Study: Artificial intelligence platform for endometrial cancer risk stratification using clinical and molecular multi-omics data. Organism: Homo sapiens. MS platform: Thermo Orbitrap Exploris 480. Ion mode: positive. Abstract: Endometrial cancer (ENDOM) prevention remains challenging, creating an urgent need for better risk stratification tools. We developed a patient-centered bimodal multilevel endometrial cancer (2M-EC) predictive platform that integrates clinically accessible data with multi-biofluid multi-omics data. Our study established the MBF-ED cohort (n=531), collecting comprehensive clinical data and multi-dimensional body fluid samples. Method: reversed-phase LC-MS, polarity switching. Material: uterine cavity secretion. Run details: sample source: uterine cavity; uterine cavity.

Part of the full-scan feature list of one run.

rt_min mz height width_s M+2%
6.48 288.290 6.4e7 5 2
6.48 118.123 4.5e7 18 -
6.48 116.107 1.8e7 7 -
6.60 181.086 3.4e7 4 -
6.61 288.290 7.7e7 4 2
6.61 158.154 1.5e7 6 -
6.67 116.107 2.0e7 9 -
6.70 633.255 1.5e8 5 9
6.70 118.123 5.3e7 13 -
6.70 655.237 2.5e7 5 11
6.71 102.128 8.3e7 15 -
6.71 116.107 2.1e7 7 -
6.71 74.060 1.3e7 24 -
6.74 304.300 1.4e8 5 2
6.77 477.379 3.6e7 4 5
6.77 393.286 2.2e7 4 4
6.77 434.312 1.7e7 4 13
6.78 376.259 1.8e8 4 3
6.78 398.241 2.4e7 4 5
6.78 463.364 1.3e7 4 5
6.79 74.060 1.3e7 7 -
6.82 102.128 8.5e7 9 -
6.82 116.107 2.0e7 3 -
6.85 232.133 1.2e8 4 1
6.89 302.305 4.8e7 5 2
6.89 512.334 1.6e7 5 5
6.90 118.123 5.4e7 10 -
6.90 74.060 1.4e7 12 -
6.93 118.122 5.3e7 5 -
7.00 102.128 9.1e7 8 -
7.03 316.321 1.5e7 4 -
7.04 102.128 9.1e7 3 -
7.06 453.188 1.3e7 7 5
7.07 621.531 2.6e7 4 9
7.07 74.060 1.5e7 5 -
7.07 643.513 1.3e7 4 10
7.08 118.123 6.1e7 3 -
7.09 102.128 1.0e8 6 -
7.09 583.255 5.2e7 5 8
7.09 116.107 2.4e7 16 -
7.10 415.211 1.3e8 4 4
7.10 437.193 7.9e7 4 5
7.11 473.264 3.8e7 5 6
7.11 88.112 2.5e7 23 -
7.11 453.167 1.5e7 4 6
7.13 116.107 2.4e7 7 -
7.15 304.285 1.5e7 4 -
7.17 74.060 1.6e7 7 -
7.18 102.128 1.0e8 2 -
7.22 415.211 3.1e7 4 -
7.22 437.193 2.7e7 5 4
7.26 74.060 1.6e7 9 -
7.28 102.128 1.0e8 6 -
7.31 102.128 1.1e8 3 -
7.31 118.122 6.7e7 5 -
7.31 132.138 5.8e7 64 -
7.33 282.279 1.6e7 5 2
7.39 118.122 7.1e7 5 -
7.40 102.128 1.2e8 6 -
7.41 330.336 1.4e7 4 3
7.50 116.107 2.7e7 21 -
7.51 326.378 1.5e7 5 3
7.53 493.353 1.4e7 4 -
7.55 74.060 1.7e7 19 -
7.55 471.340 1.5e7 4 -
7.58 449.327 1.4e7 4 -
7.60 836.593 1.6e7 3 13
7.60 427.314 1.3e7 4 -
7.63 792.567 2.7e7 4 11
7.65 748.541 4.7e7 3 10
7.65 372.311 1.3e7 3 4
7.69 102.128 1.5e8 15 -
7.69 118.123 8.4e7 21 -
7.69 704.515 6.2e7 4 10
7.69 74.060 1.8e7 8 -
7.69 86.097 1.5e7 8 -
7.69 637.765 1.4e7 3 -
7.70 433.177 2.1e7 3 33
7.70 623.090 1.6e7 4 -
7.71 660.489 7.2e7 3 8
7.72 608.414 1.7e7 4 -
7.73 593.739 2.3e7 4 -
7.74 616.462 7.8e7 3 8
7.75 579.063 2.4e7 4 -
7.76 564.388 2.7e7 3 -
7.76 837.564 1.7e7 3 -
7.78 572.436 8.4e7 3 7
7.78 88.112 3.4e7 45 -
7.78 549.713 3.3e7 4 -
7.78 116.107 3.0e7 13 -
7.78 577.392 1.3e7 3 -
7.79 815.552 2.0e7 4 -
7.80 535.037 2.9e7 4 -
7.80 793.538 2.5e7 4 -
7.81 528.410 8.0e7 3 6
7.81 116.107 2.9e7 7 -
7.81 74.060 1.9e7 19 -
7.81 533.366 1.4e7 3 -
7.82 771.525 4.1e7 4 -
7.82 520.362 3.1e7 4 -
7.83 749.512 5.5e7 3 -
7.83 505.686 3.5e7 4 -
7.84 118.123 8.4e7 14 -
7.85 727.499 7.7e7 3 -
7.85 484.384 6.6e7 4 4
7.85 491.011 3.1e7 3 -
7.87 705.486 1.3e8 4 -
7.87 476.335 2.0e7 4 -
7.89 149.023 5.6e7 3 -
7.89 440.358 4.6e7 3 4
7.89 301.141 2.4e7 3 -
7.89 445.313 1.9e7 3 -
7.89 423.331 1.3e7 3 -
7.90 683.473 2.3e8 4 -
7.90 102.128 1.4e8 9 -
7.90 132.138 7.9e7 40 -
7.90 685.950 1.7e7 4 -
7.91 661.460 3.4e8 4 -
7.91 663.938 2.5e7 4 -
7.91 73.496 1.4e7 4 -
7.91 652.947 1.4e7 4 -
7.93 639.447 5.7e8 3 -
7.93 641.925 4.3e7 3 -
7.93 630.934 3.4e7 3 -
7.93 71.050 2.3e7 3 -
7.93 396.332 1.9e7 4 -
7.93 431.315 1.9e7 3 -
7.93 71.106 1.6e7 3 -
7.93 379.305 1.5e7 4 -
7.93 401.287 1.3e7 4 -
7.95 617.434 7.8e8 3 -
7.95 608.921 5.8e7 3 -
7.95 619.912 5.6e7 3 -
7.96 424.342 2.1e7 3 -
7.97 595.421 1.0e9 3 -
7.97 586.908 9.0e7 3 -
7.97 597.899 6.9e7 4 -
7.97 1172.808 1.6e7 4 27
7.97 335.279 1.3e7 4 -
8.00 573.408 1.4e9 3 -
8.00 564.895 1.3e8 3 -
8.00 575.886 9.1e7 3 -
8.00 1128.782 5.7e7 3 21
8.00 674.505 1.4e7 5 -
8.02 551.395 1.7e9 3 -
8.02 542.882 2.3e8 3 -
8.02 1084.756 1.3e8 3 22
8.02 553.873 9.1e7 3 -
8.02 1089.712 2.3e7 3 -
8.03 630.479 2.0e7 3 -
8.03 828.515 1.6e7 7 -
8.04 529.382 1.9e9 3 -
8.04 520.869 3.2e8 3 -
8.04 1040.730 2.4e8 3 20
8.04 531.860 9.2e7 3 -
8.04 1045.685 3.6e7 4 -
8.04 512.355 1.3e7 3 -
8.05 784.489 3.6e7 7 13
8.05 436.775 1.7e7 3 -
8.06 507.369 2.1e9 4 -
8.06 498.855 4.3e8 4 -
8.06 509.846 1.0e8 3 -
8.06 1001.659 6.5e7 3 18
8.06 414.761 2.2e7 4 -
8.06 490.342 2.1e7 3 -
8.07 996.703 4.4e8 4 18
8.07 740.463 4.1e7 7 11
8.07 110.746 1.7e7 4 -
8.07 406.248 1.4e7 5 -
8.08 568.339 4.5e7 3 -
8.08 494.324 2.1e7 7 -
8.09 485.355 2.1e9 4 -
8.09 952.677 8.2e8 4 17
8.09 476.842 5.6e8 4 -
8.09 487.833 9.0e7 3 -
8.09 957.633 8.5e7 4 16
8.09 468.329 3.1e7 3 -
8.09 105.854 3.1e7 4 -
8.09 392.748 2.1e7 4 -
8.09 384.235 2.0e7 4 -
8.09 935.650 1.7e7 3 -
8.09 105.965 1.6e7 4 -
8.09 993.704 1.6e7 3 -
8.09 479.320 1.6e7 4 -
8.09 679.410 1.4e7 9 -
8.09 973.607 1.3e7 3 -
8.11 696.437 4.5e7 8 11
8.12 463.342 1.9e9 3 -
8.12 908.651 1.4e9 3 16
8.12 454.829 7.1e8 3 -
8.12 913.606 1.3e8 3 14
8.12 465.820 8.1e7 3 -
8.12 652.411 5.6e7 9 10
8.12 891.624 3.8e7 3 -
8.12 446.316 3.6e7 3 -
8.12 362.222 2.8e7 4 -
8.12 949.677 2.7e7 3 -
8.12 101.073 2.6e7 3 -
8.12 370.735 2.1e7 3 -
8.12 635.384 2.1e7 9 -
8.12 929.580 1.8e7 3 -
8.12 457.307 1.4e7 3 -
8.13 608.385 5.6e7 7 10
8.14 424.303 4.8e7 4 -
8.14 591.358 2.3e7 10 -
8.14 133.086 1.3e7 9 -
8.15 864.624 2.2e9 4 14
8.15 441.329 1.2e9 4 -
8.15 432.816 6.3e8 4 -
8.15 869.580 1.8e8 4 14
8.15 847.598 6.2e7 4 14
8.15 443.807 6.1e7 4 -
8.15 564.359 4.1e7 7 -
8.15 96.182 3.9e7 4 -
8.15 340.209 3.8e7 4 -
8.15 905.651 3.3e7 4 24
8.15 547.332 3.0e7 7 -
8.15 503.306 2.7e7 7 -
8.15 91.178 2.7e7 2 -
8.15 885.553 2.5e7 3 -
8.15 644.494 1.8e7 7 -
8.15 435.294 1.8e7 3 -
8.15 348.722 1.8e7 3 -
8.15 89.060 1.5e7 10 -
8.16 544.339 9.8e7 3 8
8.16 526.293 6.2e7 4 -
8.17 419.316 6.0e8 3 -
8.17 410.803 4.8e8 3 -
8.17 825.554 2.6e8 3 12
8.17 803.572 1.0e8 3 16
8.17 91.290 5.7e7 3 -
8.17 402.290 4.0e7 3 -
8.17 318.196 3.2e7 3 -
8.17 841.528 2.9e7 3 -
8.17 459.280 1.9e7 5 -
8.17 413.281 1.3e7 3 -
8.18 820.598 3.4e9 3 13
8.18 86.286 6.0e7 3 -
8.18 861.625 5.2e7 4 -
8.18 421.794 3.5e7 3 -
8.18 91.401 1.6e7 3 -
8.19 86.398 6.2e7 2 -
8.21 776.571 5.1e9 3 12
8.21 781.527 3.4e8 3 12
8.21 86.286 1.9e8 3 -
8.21 759.545 1.6e8 3 11
8.21 817.598 7.0e7 3 14
8.21 797.502 3.6e7 3 -
8.21 86.509 2.1e7 3 -
8.21 86.837 1.4e7 3 -
8.22 520.339 1.9e8 4 6
8.22 388.790 6.8e7 3 -
8.22 397.303 6.2e7 3 -
8.22 542.321 1.8e7 4 -
8.23 81.506 8.6e7 3 -
8.24 732.545 6.2e9 3 11
8.24 737.501 4.3e8 3 10
8.24 715.519 2.3e8 3 12
8.24 81.395 2.2e8 3 -
8.24 773.572 8.1e7 4 13
8.24 753.476 4.9e7 3 18
8.24 81.945 1.5e7 3 -
8.25 502.292 9.7e7 4 -
8.25 524.275 1.4e7 4 -
8.26 400.342 3.0e7 4 -
8.27 688.518 7.6e9 3 9
8.27 693.475 5.6e8 3 10
8.27 671.493 3.5e8 3 9
8.27 76.503 2.8e8 3 -
8.27 729.546 1.1e8 4 11
8.27 709.448 6.0e7 3 13
8.27 76.726 2.6e7 3 -
8.27 77.053 2.2e7 3 -
8.27 71.610 1.3e7 2 -
8.27 74.611 1.3e7 3 -
8.30 644.493 7.3e9 3 9
8.30 627.467 4.4e8 3 9
8.30 71.611 2.9e8 3 -
8.30 71.722 1.0e8 3 -
8.30 665.423 5.8e7 3 20
8.30 478.292 3.8e7 4 -
8.30 71.834 2.2e7 3 -
8.30 459.279 2.0e7 3 -
8.32 649.449 6.2e8 4 10
8.32 685.520 9.6e7 4 11
8.32 72.161 2.5e7 3 -
8.32 528.308 1.4e7 3 -
8.35 600.466 8.0e9 4 8
8.35 605.423 7.5e8 4 7
8.35 583.441 5.8e8 4 7
8.35 641.494 1.1e8 4 8
8.35 621.397 7.2e7 4 11
8.35 102.128 3.0e7 9 -
8.35 415.254 2.6e7 3 -
8.35 719.502 1.4e7 2 -
8.36 697.490 2.2e7 3 -
8.36 426.357 2.0e7 4 -
8.38 556.440 7.8e9 3 7
8.38 539.415 8.0e8 3 7
8.38 371.227 3.9e7 3 -
8.38 546.355 2.2e7 4 -
8.39 561.397 8.3e8 4 6
8.39 597.468 9.4e7 5 8
8.39 577.371 8.3e7 4 7
8.39 675.475 2.3e7 5 -
8.40 496.340 1.0e8 3 5
8.40 184.073 1.7e7 4 -
8.41 653.463 3.5e7 4 -
8.42 512.414 6.5e9 3 6
8.42 495.389 1.0e9 3 5
8.42 327.201 4.7e7 4 -
8.44 517.371 8.2e8 4 5
8.44 553.442 7.5e7 4 10
8.44 631.450 7.0e7 3 -
8.44 533.344 6.5e7 4 6
8.46 609.437 8.9e7 5 -
8.47 468.388 4.8e9 3 5
8.47 451.363 1.3e9 3 4
8.47 473.344 7.9e8 3 4
8.47 509.416 6.5e7 4 -
8.47 489.318 5.3e7 4 -
8.47 283.175 4.9e7 4 -
8.48 587.424 1.6e8 3 -
8.48 578.911 2.2e7 4 -
8.48 89.060 1.8e7 15 -
8.48 177.112 1.3e7 13 -
8.50 565.410 2.4e8 4 -
8.50 746.562 2.3e7 4 -
8.50 1112.787 1.5e7 3 -
8.51 424.363 2.5e9 3 4
8.51 407.336 1.8e9 3 4
8.51 496.339 5.6e8 4 5
8.51 239.149 5.5e7 3 -
8.51 991.672 3.8e7 3 22
8.51 556.897 2.8e7 4 -
8.51 445.292 2.5e7 3 -
8.53 429.318 5.3e8 4 4
8.53 465.389 3.6e7 4 -
8.53 518.322 1.9e7 5 -
8.54 543.397 4.1e8 3 -
8.54 534.884 6.4e7 3 -
8.54 1068.761 5.5e7 4 24
8.54 702.535 3.5e7 3 -
8.54 545.875 1.4e7 3 -
8.55 102.128 8.4e7 7 -
8.56 521.384 4.9e8 3 -
8.56 1024.734 1.2e8 3 19
8.56 512.871 9.6e7 3 -
8.56 1029.690 1.5e7 4 -
8.56 523.862 1.3e7 5 -
8.57 363.310 2.3e9 4 3
8.57 380.337 8.1e8 4 4
8.57 385.292 3.4e8 4 3
8.57 195.123 5.9e7 4 -
8.57 658.509 4.1e7 4 -
8.57 401.266 2.2e7 3 -
8.57 421.363 1.8e7 4 -
8.58 985.664 2.8e7 3 -
8.58 1021.734 1.3e7 3 -
8.59 499.371 7.0e8 3 -
8.59 980.708 3.1e8 3 20
8.59 522.355 1.9e8 4 9
8.59 490.858 1.5e8 4 -
8.59 118.123 6.0e7 14 -
8.59 454.292 3.5e7 4 -
8.59 501.849 2.1e7 3 -
8.59 696.437 1.3e7 7 -
8.61 936.682 6.1e8 3 16
8.61 477.358 6.0e8 4 -
8.61 336.311 2.2e8 4 2
8.61 468.845 2.0e8 4 -
8.61 614.483 4.7e7 3 11
8.61 941.637 4.6e7 3 17
8.61 133.086 2.7e7 12 -
8.61 104.077 2.3e7 3 -
8.61 977.709 2.2e7 4 -
8.61 479.836 2.1e7 4 -
8.61 919.655 1.4e7 3 -
8.61 652.411 1.3e7 8 -
8.62 319.284 8.8e8 4 3
8.62 341.266 1.6e8 4 4
8.62 151.096 9.2e7 4 -
8.62 89.060 3.5e7 7 -
8.64 897.611 6.5e7 3 16
8.64 99.185 3.9e7 2 -
8.64 933.682 2.6e7 3 -
8.64 99.296 2.0e7 3 -
8.64 608.385 1.7e7 6 -
8.64 913.585 1.3e7 3 -
8.65 892.656 1.1e9 4 15
8.65 455.345 5.8e8 4 -
8.65 446.832 2.6e8 4 -
8.65 570.457 4.9e7 3 -
8.65 875.629 2.5e7 4 -
8.65 457.823 2.0e7 3 -
8.65 564.358 1.4e7 7 -
8.65 438.318 1.3e7 3 -
8.65 340.209 1.3e7 4 -
8.66 94.293 4.3e7 2 -
8.67 848.629 1.7e9 3 13
